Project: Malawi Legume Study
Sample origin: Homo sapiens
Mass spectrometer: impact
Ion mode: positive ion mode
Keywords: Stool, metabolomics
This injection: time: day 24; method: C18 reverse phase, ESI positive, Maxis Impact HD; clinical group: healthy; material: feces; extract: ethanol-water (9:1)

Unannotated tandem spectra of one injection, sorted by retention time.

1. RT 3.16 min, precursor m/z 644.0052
m/z | Abundance
644.0122 | 100
602.0220 | 25
640.9969 | 20
542.0081 | 8
603.0142 | 6
517.9996 | 6
641.5032 | 6
393.9650 | 6
641.9929 | 6
543.0163 | 6

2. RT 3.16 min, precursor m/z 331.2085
m/z | Abundance
331.2089 | 100
329.1549 | 15
149.0569 | 11
313.2554 | 11
310.0618 | 10
329.1931 | 10
101.0722 | 10
105.0331 | 10
250.9480 | 10
250.0314 | 10

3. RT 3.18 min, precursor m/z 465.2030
m/z | Abundance
465.1993 | 100
360.3739 | 10
382.9641 | 10
459.1911 | 9
163.0651 | 9
371.0294 | 8
441.0439 | 8
142.0786 | 8
242.0806 | 8
245.1379 | 8

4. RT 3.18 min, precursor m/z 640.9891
m/z | Abundance
602.0242 | 100
622.0259 | 31
603.0220 | 22
293.8227 | 17
562.0316 | 17
510.9672 | 15
588.2908 | 15
583.0474 | 15
181.0467 | 14
246.9211 | 14

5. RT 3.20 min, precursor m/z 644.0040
m/z | Abundance
644.0125 | 100
641.5096 | 19
602.0220 | 14
641.0148 | 14
622.0314 | 5
518.0209 | 5
268.9308 | 4
603.0262 | 4
551.2737 | 4
640.8883 | 4

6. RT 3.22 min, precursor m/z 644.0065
m/z | Abundance
644.0101 | 100
640.9999 | 24
641.4974 | 15
602.0203 | 14
622.0296 | 3
640.9236 | 3
582.0281 | 3
641.9929 | 3
227.0775 | 2
271.9372 | 2

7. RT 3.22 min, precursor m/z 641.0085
m/z | Abundance
641.0099 | 100
602.0264 | 85
289.9434 | 30
602.0950 | 20
483.1096 | 20
223.0985 | 16
333.9553 | 16
373.9765 | 16
588.5814 | 16
141.0780 | 16

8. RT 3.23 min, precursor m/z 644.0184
m/z | Abundance
644.0112 | 100
641.0012 | 19
602.0270 | 11
641.4972 | 11
642.0024 | 5
518.0105 | 2
562.0143 | 2
576.6526 | 2
633.3478 | 2
162.0766 | 2

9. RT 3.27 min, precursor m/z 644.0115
m/z | Abundance
644.0112 | 100
602.0255 | 38
641.0011 | 31
641.4998 | 11
603.0144 | 8
562.0060 | 8
641.0711 | 6
640.9437 | 5
637.9819 | 5
477.9910 | 5

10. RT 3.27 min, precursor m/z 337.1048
m/z | Abundance
337.1029 | 100
290.9208 | 13
148.0483 | 12
303.1383 | 12
171.0809 | 11
185.0927 | 10
300.1942 | 10
326.3781 | 10
333.2234 | 10
147.0398 | 10

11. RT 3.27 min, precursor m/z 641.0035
m/z | Abundance
602.0236 | 100
640.9982 | 84
622.0198 | 28
340.1887 | 12
540.0009 | 12
502.0335 | 12
257.0991 | 12
183.1166 | 11
517.9964 | 11
286.9754 | 11

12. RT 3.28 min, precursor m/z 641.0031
m/z | Abundance
641.0022 | 100
602.0209 | 35
562.0026 | 17
603.0109 | 13
582.0197 | 12
338.7567 | 8
515.8559 | 7
267.1787 | 7
288.9410 | 7
496.2448 | 7

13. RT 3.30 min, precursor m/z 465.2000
m/z | Abundance
465.2029 | 100
344.1726 | 29
285.1589 | 7
283.1488 | 6
206.9883 | 6
309.0129 | 5
277.0370 | 4
325.2661 | 4
332.1342 | 4
331.2054 | 4

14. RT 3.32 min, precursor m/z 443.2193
m/z | Abundance
177.0547 | 100
443.2212 | 63
267.1664 | 54
145.0234 | 18
268.1752 | 14
178.0585 | 12
250.1488 | 9
179.0594 | 8
395.9097 | 7
293.1471 | 7

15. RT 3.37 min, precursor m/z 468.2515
m/z | Abundance
468.2508 | 100
344.1759 | 79
285.1597 | 58
345.1708 | 22
343.1656 | 18
458.6930 | 12
199.0249 | 11
466.2190 | 11
180.9833 | 11
399.0695 | 10

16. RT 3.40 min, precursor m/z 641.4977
m/z | Abundance
602.0245 | 100
641.5018 | 68
528.0447 | 28
622.0240 | 28
229.0687 | 25
412.9943 | 23
282.9331 | 22
288.9344 | 22
311.9576 | 22
576.6796 | 21

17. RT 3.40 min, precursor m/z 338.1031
m/z | Abundance
338.1078 | 100
100.0779 | 27
301.0934 | 23
305.1181 | 23
231.9550 | 21
169.0984 | 19
280.1574 | 19
325.1641 | 19
267.9537 | 18
185.0173 | 17

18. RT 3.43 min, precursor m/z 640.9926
m/z | Abundance
641.0012 | 100
602.0239 | 42
456.0078 | 15
207.9731 | 15
181.0514 | 13
628.7809 | 11
603.0330 | 10
604.2053 | 10
133.0659 | 9
417.9619 | 9

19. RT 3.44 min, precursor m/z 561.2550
m/z | Abundance
561.2570 | 100
441.0930 | 54
423.0788 | 37
255.2130 | 25
363.0625 | 24
404.0666 | 17
442.0950 | 14
145.0484 | 13
219.0271 | 12
471.7321 | 12

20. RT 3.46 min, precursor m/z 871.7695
m/z | Abundance
561.7590 | 100
561.2586 | 90
562.2638 | 32
423.0795 | 32
441.0990 | 30
562.7557 | 19
561.2141 | 17
255.2096 | 16
463.1863 | 14
201.0087 | 12

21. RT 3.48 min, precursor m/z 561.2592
m/z | Abundance
561.2632 | 100
441.0942 | 34
423.0736 | 26
471.7342 | 15
219.0179 | 15
297.0296 | 13
484.1571 | 12
237.0302 | 9
201.0116 | 9
171.1192 | 8

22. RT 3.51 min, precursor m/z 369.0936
m/z | Abundance
212.9175 | 100
247.9330 | 91
229.9248 | 90
323.0983 | 68
308.1620 | 67
338.7627 | 65
342.0523 | 59
246.9171 | 57
193.9133 | 54
317.2007 | 54

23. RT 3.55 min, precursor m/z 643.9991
m/z | Abundance
641.0017 | 100
602.0234 | 54
582.0182 | 22
603.0276 | 18
642.0286 | 17
193.0882 | 15
477.6765 | 14
518.8251 | 14
287.9558 | 13
415.9764 | 12

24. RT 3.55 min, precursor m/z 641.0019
m/z | Abundance
602.0278 | 100
641.0009 | 99
477.9837 | 31
638.3693 | 24
378.1067 | 20
271.2130 | 16
340.8797 | 15
306.0194 | 15
331.9614 | 15
451.1569 | 15

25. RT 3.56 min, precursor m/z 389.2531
m/z | Abundance
389.2540 | 100
369.1031 | 8
131.0557 | 7
387.2378 | 6
163.0961 | 6
276.9878 | 6
339.8877 | 6
360.0012 | 5
221.1033 | 5
217.8765 | 5

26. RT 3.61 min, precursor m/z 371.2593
m/z | Abundance
353.2462 | 100
371.2614 | 76
297.9909 | 30
359.9982 | 29
245.1435 | 24
81.0685 | 24
169.1037 | 22
247.9326 | 22
350.0073 | 21
246.9190 | 21

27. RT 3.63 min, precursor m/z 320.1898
m/z | Abundance
320.1885 | 100
85.0270 | 42
261.1187 | 18
261.9963 | 15
125.0940 | 14
131.0908 | 14
134.0334 | 12
145.0490 | 10
171.0473 | 9
177.0538 | 9

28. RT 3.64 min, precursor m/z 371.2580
m/z | Abundance
353.2450 | 100
339.0004 | 88
247.9312 | 61
145.1018 | 49
349.0068 | 43
254.9270 | 36
355.9525 | 34
138.9877 | 33
354.2560 | 31
317.9989 | 29

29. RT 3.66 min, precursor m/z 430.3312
m/z | Abundance
430.3264 | 100
407.0584 | 12
416.6841 | 11
130.0708 | 11
152.9779 | 11
416.2209 | 10
343.0979 | 10
198.0903 | 9
193.1220 | 9
169.0976 | 8

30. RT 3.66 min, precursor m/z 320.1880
m/z | Abundance
320.1893 | 100
85.0271 | 16
261.1136 | 7
125.0983 | 6
83.0830 | 4
218.9708 | 4
97.0971 | 4
124.0780 | 4
128.0689 | 4
254.0720 | 4

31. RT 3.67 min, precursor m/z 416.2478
m/z | Abundance
416.2485 | 100
101.0387 | 13
401.3940 | 13
305.1860 | 12
373.2391 | 10
85.0258 | 9
379.3073 | 9
349.1977 | 9
351.9701 | 9
181.1306 | 8

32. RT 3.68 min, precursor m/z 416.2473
m/z | Abundance
416.2462 | 100
292.1547 | 8
362.1043 | 8
161.1359 | 7
197.0881 | 6
414.1312 | 6
287.0937 | 6
347.2094 | 6
379.3062 | 5
246.1091 | 5

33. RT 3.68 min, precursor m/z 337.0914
m/z | Abundance
324.1350 | 100
125.0831 | 65
324.1743 | 44
296.9394 | 34
323.9910 | 33
126.0979 | 32
124.0754 | 31
311.1026 | 31
100.9716 | 28
250.9484 | 28

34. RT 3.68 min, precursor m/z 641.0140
m/z | Abundance
641.0061 | 100
602.0207 | 44
457.9953 | 20
107.0931 | 18
582.0231 | 18
520.0046 | 16
371.7983 | 16
180.9370 | 15
318.9998 | 15
597.9382 | 14

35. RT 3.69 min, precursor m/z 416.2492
m/z | Abundance
416.2459 | 100
85.0287 | 27
331.2073 | 20
374.1006 | 20
293.1415 | 14
155.0234 | 13
191.0253 | 13
338.1409 | 12
331.9743 | 11
169.0677 | 11

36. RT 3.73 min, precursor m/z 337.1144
m/z | Abundance
324.1465 | 100
125.0842 | 84
126.0857 | 81
186.9224 | 72
168.8697 | 67
226.0955 | 63
124.0734 | 60
132.0778 | 60
200.8890 | 60
279.0416 | 60

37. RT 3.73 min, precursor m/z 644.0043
m/z | Abundance
644.0089 | 100
641.0057 | 36
602.0308 | 32
603.0231 | 15
622.0280 | 10
536.0886 | 8
484.4530 | 8
481.1054 | 7
453.9966 | 6
426.4719 | 6

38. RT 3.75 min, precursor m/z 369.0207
m/z | Abundance
360.0067 | 100
367.2094 | 88
349.0091 | 75
348.7220 | 71
247.9330 | 68
329.0054 | 54
311.9430 | 49
338.9987 | 49
350.0020 | 45
297.9938 | 42

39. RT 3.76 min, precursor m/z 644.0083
m/z | Abundance
644.0114 | 100
641.0078 | 32
602.0291 | 14
642.0217 | 10
521.2454 | 5
641.5063 | 5
517.9953 | 4
447.6753 | 4
603.0167 | 3
226.9776 | 3

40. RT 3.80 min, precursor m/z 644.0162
m/z | Abundance
644.0080 | 100
641.0051 | 32
602.0241 | 18
539.9954 | 7
640.9548 | 5
465.0615 | 5
562.0149 | 4
579.6596 | 4
622.0421 | 4
537.5035 | 4

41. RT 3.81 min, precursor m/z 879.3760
m/z | Abundance
177.0539 | 100
879.3818 | 49
439.1865 | 27
323.0889 | 24
622.0197 | 18
615.2283 | 17
145.0260 | 16
291.0639 | 10
443.8400 | 10
616.2379 | 10

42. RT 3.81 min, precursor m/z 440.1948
m/z | Abundance
177.0550 | 100
145.0279 | 37
291.0644 | 19
117.0327 | 13
332.1237 | 11
145.1369 | 10
427.0192 | 10
259.0409 | 10
207.0132 | 9
266.1657 | 8

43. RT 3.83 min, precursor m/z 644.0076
m/z | Abundance
644.0101 | 100
640.9977 | 38
602.0323 | 30
641.5135 | 9
192.8940 | 7
399.1236 | 6
622.0380 | 6
509.6919 | 6
603.2898 | 6
520.0209 | 6

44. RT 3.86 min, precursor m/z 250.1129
m/z | Abundance
182.0522 | 100
223.0461 | 31
181.8885 | 30
149.9964 | 26
148.0759 | 24
194.0475 | 22
162.9184 | 19
244.1753 | 18
139.9859 | 17
173.0026 | 17

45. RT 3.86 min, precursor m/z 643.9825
m/z | Abundance
641.0144 | 100
641.5071 | 100
602.0222 | 74
603.0292 | 26
343.2163 | 21
536.0237 | 21
582.0155 | 21
366.9365 | 21
622.0223 | 20
511.1570 | 20

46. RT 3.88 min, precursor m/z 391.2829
m/z | Abundance
355.2674 | 100
356.2804 | 79
373.2703 | 67
247.1735 | 65
181.0546 | 61
371.2602 | 55
119.0911 | 50
344.2488 | 45
187.9763 | 40
361.0966 | 40

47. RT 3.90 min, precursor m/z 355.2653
m/z | Abundance
355.2636 | 100
159.1187 | 12
247.1695 | 12
181.1237 | 11
199.1477 | 8
145.0985 | 8
161.1329 | 8
117.0718 | 6
143.0859 | 6
135.1164 | 6

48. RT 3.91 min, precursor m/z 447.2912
m/z | Abundance
447.2911 | 100
430.3344 | 8
273.2229 | 7
391.2868 | 6
177.0489 | 5
224.1006 | 5
387.0079 | 5
377.2483 | 5
177.0688 | 5
249.0950 | 5

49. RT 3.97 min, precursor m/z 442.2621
m/z | Abundance
442.2596 | 100
145.0982 | 12
440.3607 | 9
93.0678 | 8
279.2182 | 8
166.0708 | 8
113.0315 | 8
261.0922 | 8
395.6904 | 7
164.1461 | 7

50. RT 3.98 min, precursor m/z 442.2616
m/z | Abundance
442.2612 | 100
144.1052 | 20
177.0527 | 15
149.1326 | 10
143.0890 | 10
124.0763 | 9
145.0317 | 9
187.1514 | 9
261.0270 | 8
265.1561 | 8

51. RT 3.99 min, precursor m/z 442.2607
m/z | Abundance
442.2612 | 100
177.0569 | 21
399.0667 | 20
187.1488 | 16
350.0089 | 12
135.0837 | 12
420.2650 | 12
82.0730 | 11
181.0638 | 11
181.0105 | 11

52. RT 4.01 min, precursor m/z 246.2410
m/z | Abundance
246.2424 | 100
228.2270 | 11
144.0615 | 10
215.1095 | 10
206.1184 | 9
184.2131 | 9
165.0448 | 8
233.1286 | 8
227.1850 | 8
242.1367 | 7

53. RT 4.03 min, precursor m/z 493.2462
m/z | Abundance
447.2403 | 100
490.3552 | 58
491.3565 | 58
465.2530 | 56
431.3401 | 38
430.3325 | 31
448.2478 | 21
161.1313 | 20
466.2574 | 17
394.2144 | 16

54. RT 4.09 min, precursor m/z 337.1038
m/z | Abundance
337.1060 | 100
177.0561 | 16
313.2064 | 11
254.1693 | 9
324.1334 | 9
282.8665 | 7
320.0311 | 7
268.1519 | 7
131.0893 | 7
301.9070 | 6

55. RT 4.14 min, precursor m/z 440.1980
m/z | Abundance
177.0553 | 100
145.0269 | 23
325.1026 | 14
252.1965 | 10
257.0557 | 10
366.3111 | 10
384.3005 | 9
401.3230 | 7
351.0925 | 7
372.0376 | 7

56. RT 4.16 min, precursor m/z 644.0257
m/z | Abundance
602.0201 | 100
640.9991 | 88
603.0278 | 43
548.7079 | 26
468.2133 | 23
355.2717 | 22
369.2024 | 20
402.2244 | 20
326.1119 | 19
379.1143 | 19

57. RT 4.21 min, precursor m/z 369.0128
m/z | Abundance
247.9334 | 100
348.7254 | 47
329.0117 | 39
349.0058 | 34
177.1629 | 33
270.9477 | 33
287.9460 | 30
324.1224 | 30
323.9852 | 29
327.9834 | 28

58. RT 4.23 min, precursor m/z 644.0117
m/z | Abundance
644.0113 | 100
641.0070 | 16
641.5035 | 10
602.0135 | 9
642.0154 | 6
177.0510 | 5
539.9895 | 3
349.0272 | 3
517.9982 | 3
610.2169 | 3

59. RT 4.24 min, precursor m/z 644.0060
m/z | Abundance
644.0121 | 100
641.0059 | 13
641.5062 | 7
602.0398 | 4
640.9659 | 4
546.2853 | 2
147.0459 | 2
419.2201 | 2
632.8947 | 2
385.0654 | 2

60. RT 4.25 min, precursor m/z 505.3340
m/z | Abundance
505.3324 | 100
388.1643 | 5
198.0532 | 5
220.9576 | 5
312.8862 | 5
237.0248 | 5
367.3113 | 5
353.9478 | 4
167.0385 | 4
179.0998 | 4
